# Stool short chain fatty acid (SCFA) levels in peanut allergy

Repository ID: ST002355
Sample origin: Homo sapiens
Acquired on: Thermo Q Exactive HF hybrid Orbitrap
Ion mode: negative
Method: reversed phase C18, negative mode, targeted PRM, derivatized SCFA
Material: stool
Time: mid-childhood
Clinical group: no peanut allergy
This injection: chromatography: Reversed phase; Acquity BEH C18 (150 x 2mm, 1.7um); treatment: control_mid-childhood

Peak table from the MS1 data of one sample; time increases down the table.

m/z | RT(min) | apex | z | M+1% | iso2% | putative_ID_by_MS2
448.203 | 8.22 | 1.7e5 | 1 | 27 | - |
325.004 | 8.22 | 7.4e4 | - | - | - |
452.923 | 8.22 | 6.9e4 | - | - | - |
489.195 | 8.22 | 6.2e4 | - | - | - |
333.035 | 8.22 | 5.2e4 | - | - | - |
360.001 | 8.22 | 4.8e4 | - | - | - |
340.097 | 8.22 | 3.7e4 | - | - | - |
182.101 | 8.22 | 3.6e4 | - | - | - |
334.025 | 8.22 | 3.0e4 | - | - | - |
258.065 | 8.22 | 5.6e5 | 1 | 14 | 35 | C10H13ClN3O3-
403.101 | 8.22 | 5.2e5 | 1 | 13 | - |
223.085 | 8.22 | 1.3e5 | - | - | - |
484.180 | 8.22 | 4.1e4 | - | - | - |
367.011 | 8.22 | 3.4e4 | - | - | - |
222.088 | 8.23 | 1.1e7 | 1 | 11 | 1 | C10H12N3O3-
268.094 | 8.23 | 1.2e5 | - | - | - |
290.076 | 8.24 | 4.8e4 | - | - | - |
434.998 | 8.24 | 3.8e4 | - | - | - |
336.081 | 8.25 | 6.5e5 | 1 | 13 | - |
285.084 | 8.25 | 1.3e5 | - | - | - |
194.924 | 8.25 | 4.7e4 | - | - | - |
453.286 | 8.25 | 4.6e4 | 1 | 31 | - |
320.977 | 8.25 | 3.3e4 | - | - | - |
458.143 | 8.26 | 1.6e5 | 1 | 19 | - |
330.109 | 8.26 | 7.8e4 | 1 | 23 | - |
318.979 | 8.26 | 5.6e4 | - | - | - |
407.280 | 8.26 | 3.7e4 | 1 | 28 | - |
322.160 | 8.29 | 4.1e4 | 1 | 19 | - |
198.936 | 8.29 | 6.9e4 | 1 | 4 | - |
170.943 | 8.30 | 4.8e4 | - | - | - |
325.094 | 8.34 | 5.6e4 | 1 | 18 | - |
349.937 | 8.36 | 3.0e4 | - | - | - |
170.943 | 8.36 | 5.3e4 | - | - | - |
255.070 | 8.37 | 5.5e4 | - | - | - |
463.122 | 8.38 | 5.2e4 | 1 | 21 | - |
316.198 | 8.42 | 2.8e5 | 1 | 16 | - |
430.191 | 8.42 | 7.1e4 | 1 | 18 | - |
315.191 | 8.42 | 3.3e4 | - | - | - |
322.160 | 8.44 | 3.7e4 | 1 | 18 | - |
417.117 | 8.47 | 3.3e5 | 1 | 18 | 2 |
388.171 | 8.48 | 3.0e4 | 1 | 23 | - |
343.158 | 8.49 | 4.4e4 | 1 | 18 | - |
414.092 | 8.50 | 3.8e5 | 1 | 20 | 2 |
300.099 | 8.50 | 7.0e5 | 1 | 16 | 1 |
346.104 | 8.50 | 5.7e5 | 1 | 18 | 2 |
363.095 | 8.50 | 1.3e5 | 1 | 16 | - |
336.076 | 8.50 | 1.2e5 | 1 | 15 | 32 |
368.086 | 8.50 | 7.6e4 | 1 | 16 | - |
197.963 | 8.61 | 9.6e4 | - | - | - |
463.122 | 8.62 | 3.6e4 | 1 | 21 | - |
222.052 | 8.65 | 8.0e4 | 1 | 11 | - |
456.128 | 8.67 | 5.0e4 | 1 | 26 | - |
379.234 | 8.68 | 3.1e4 | - | - | - |
387.106 | 8.68 | 9.5e5 | 1 | 18 | 2 |
423.083 | 8.68 | 5.6e4 | 1 | 21 | 36 |
424.153 | 8.68 | 4.6e4 | 1 | 17 | - |
450.102 | 8.68 | 4.3e4 | 1 | 19 | - |
310.160 | 8.69 | 2.5e5 | 1 | 17 | - |
455.093 | 8.69 | 4.7e4 | 1 | 19 | - |
211.097 | 8.71 | 5.1e4 | 1 | 14 | - |
272.129 | 8.73 | 6.0e4 | 1 | 15 | - |
263.878 | 8.85 | 1.5e5 | 1 | 7 | 67 |
165.978 | 8.85 | 7.2e4 | 1 | 7 | 9 |
465.247 | 8.85 | 3.2e4 | 1 | 20 | - |
472.159 | 8.89 | 3.1e4 | 1 | 24 | - |
322.141 | 8.94 | 3.0e4 | 1 | 16 | - |
401.122 | 8.98 | 1.3e5 | 1 | 19 | - |
215.128 | 9.01 | 1.2e5 | 1 | 13 | - |
266.115 | 9.01 | 5.1e5 | 1 | 14 | 1 |
380.108 | 9.01 | 4.8e4 | 1 | 20 | - |
334.102 | 9.02 | 3.0e4 | 1 | 18 | - |
341.143 | 9.07 | 3.1e4 | - | - | - |
401.121 | 9.13 | 3.3e4 | 1 | 19 | - |
442.148 | 9.14 | 7.4e4 | 1 | 19 | - |
281.137 | 9.14 | 3.0e4 | 1 | 11 | 34 |
359.154 | 9.15 | 5.1e4 | 1 | 15 | - |
245.160 | 9.15 | 5.3e5 | 1 | 12 | 1 |
171.980 | 9.16 | 9.1e4 | 1 | 7 | 32 |
244.154 | 9.16 | 6.9e4 | - | - | - |
453.286 | 9.18 | 1.6e5 | 1 | 28 | 4 |
407.280 | 9.18 | 6.5e4 | 1 | 24 | - |
475.268 | 9.18 | 3.2e4 | 1 | 26 | - |
324.176 | 9.19 | 3.4e4 | 1 | 17 | - |
415.137 | 9.20 | 7.0e4 | 1 | 20 | - |
451.270 | 9.21 | 3.1e4 | 1 | 26 | - |
183.004 | 9.21 | 1.1e5 | 1 | 6 | - |
350.097 | 9.21 | 4.0e4 | - | - | - |
236.104 | 9.22 | 4.8e5 | 1 | 12 | - |
170.943 | 9.22 | 4.9e4 | - | - | - |
361.159 | 9.26 | 3.9e4 | - | - | - |
343.054 | 9.26 | 3.5e4 | - | - | - |
347.086 | 9.27 | 8.6e4 | - | - | - |
307.051 | 9.27 | 4.0e4 | - | - | - |
335.192 | 9.27 | 5.2e4 | - | - | - |
282.134 | 9.27 | 4.6e4 | - | - | - |
349.081 | 9.27 | 4.2e4 | - | - | - |
353.088 | 9.27 | 3.8e4 | - | - | - |
245.160 | 9.28 | 8.8e7 | 1 | 12 | 1 |
281.137 | 9.28 | 5.2e6 | 1 | 12 | 32 |
359.153 | 9.28 | 3.6e6 | - | - | - |
